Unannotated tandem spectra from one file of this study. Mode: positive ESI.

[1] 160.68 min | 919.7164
646.5800 7
737.7534 5
787.8385 5
836.9333 5
914.3074 10
916.9570 5
919.7128 999

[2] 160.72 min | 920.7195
40.9612 24
46.0654 33
504.8290 5
505.4324 15
512.3755 8
575.4949 13
580.8399 8
735.4955 6
784.7714 9
920.7164 999

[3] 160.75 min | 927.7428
46.0655 889
927.7402 999

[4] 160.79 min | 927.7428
46.0655 762
47.0687 38
927.7397 999

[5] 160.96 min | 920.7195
40.9622 15
226.9442 5
649.8185 17
784.8582 5
875.1131 8
900.8018 5
920.7175 999

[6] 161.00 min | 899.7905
263.2361 53
599.5023 295
600.5056 599
601.5174 467
602.5206 948
603.5234 84
882.7592 345
883.7599 57
899.7875 999

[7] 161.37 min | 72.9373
41.0377 56
43.0177 399
45.0156 123
45.0341 598
55.9345 999
57.0527 138
72.9371 861

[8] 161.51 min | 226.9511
46.9873 134
55.0539 106
57.0716 145
73.0386 113
90.9765 999
133.0621 87
166.0544 42
197.0265 135

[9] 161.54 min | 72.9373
44.0138 192
44.0497 40
45.0337 357
55.9349 917
56.0513 82
56.9639 87
58.0633 75
72.9372 999

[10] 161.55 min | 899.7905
261.2202 46
263.2348 35
599.5004 264
600.5075 545
601.5159 422
602.5218 852
603.5278 117
604.5359 60
864.7495 37
882.7619 349
883.7667 52
899.7875 999

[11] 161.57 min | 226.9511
61.9284 76
73.0402 190
90.9764 999
167.0186 191

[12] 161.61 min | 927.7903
46.0656 999

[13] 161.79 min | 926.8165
46.0656 999

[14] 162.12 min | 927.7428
46.0656 370
226.9493 19
327.2236 21
405.8715 19
486.7008 15
891.0078 21
927.7407 999

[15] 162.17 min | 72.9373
41.0395 144
42.0344 196
44.0131 35
44.0501 476
45.0342 346
55.9348 637
56.0488 77
72.9374 999

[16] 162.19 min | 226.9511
57.0697 100
90.9767 999
91.0527 55
137.0084 135
195.1741 57

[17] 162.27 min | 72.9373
41.0387 39
42.0340 120
43.0172 31
44.0128 36
44.0499 18
45.0342 375
55.9347 334
56.0482 84
72.9370 999

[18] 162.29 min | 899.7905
127.1089 64
179.1798 64
261.2195 55
263.2321 144
339.2912 77
599.5029 394
600.5063 718
601.5140 228
602.5196 409
603.5318 130
604.5397 354
864.7539 45
882.7631 306
899.7870 999

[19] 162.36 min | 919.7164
46.0656 31
158.9662 9
337.2641 13
463.3089 10
606.5378 8
715.7573 5
783.7997 18
793.3821 28
882.5306 20
919.7144 999

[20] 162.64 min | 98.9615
53.0387 205
55.9347 267
57.9430 272
62.9612 59
70.9424 227
80.9741 999

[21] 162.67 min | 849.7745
55.0536 69
226.9487 92
549.4867 867
550.4916 999
551.4984 105
575.5070 258
576.5020 546
577.5161 227
578.5226 436
579.5232 97
603.5331 127
604.5363 401
832.7409 75
849.7726 721

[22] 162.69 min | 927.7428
46.0653 121
597.4847 19
649.5073 10
691.8360 6
820.8114 8
927.7408 999

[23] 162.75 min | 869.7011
199.2516 13
226.9461 45
545.0151 7
588.4745 12
604.7494 32
667.8273 13
688.7765 9
706.1348 17
734.7015 6
802.5439 11
867.8931 17
869.6997 999

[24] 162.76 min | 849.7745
549.4867 429
550.4902 999
551.4941 98
575.4995 178
576.5052 423
577.5148 176
578.5193 354
603.5292 113
604.5361 267
605.5411 42
849.7725 606

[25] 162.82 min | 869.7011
111.1144 22
369.3490 20
483.3725 23
579.8022 12
639.3720 6
832.5610 6
869.6977 999

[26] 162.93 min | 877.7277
46.0656 673
877.7231 999

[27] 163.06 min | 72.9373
41.0387 42
44.0495 110
45.0343 243
54.9455 46
55.9343 999
57.0581 68
72.9373 970

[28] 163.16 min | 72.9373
41.0389 140
41.7521 68
42.0331 102
43.0343 130
44.0491 192
45.0338 136
55.9348 999
72.9380 575

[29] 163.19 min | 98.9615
70.9421 353
72.9354 236
80.9730 999

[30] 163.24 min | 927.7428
46.0653 123
47.0684 68
137.1261 19
195.1723 20
336.9233 22
352.1839 13
353.2363 14
599.4934 8
608.8806 12
623.5093 15
645.4727 12
650.5157 11
865.5315 7
927.7399 999

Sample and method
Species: Homo sapiens
Instrument: 6545 Q-TOF LC/MS
Study: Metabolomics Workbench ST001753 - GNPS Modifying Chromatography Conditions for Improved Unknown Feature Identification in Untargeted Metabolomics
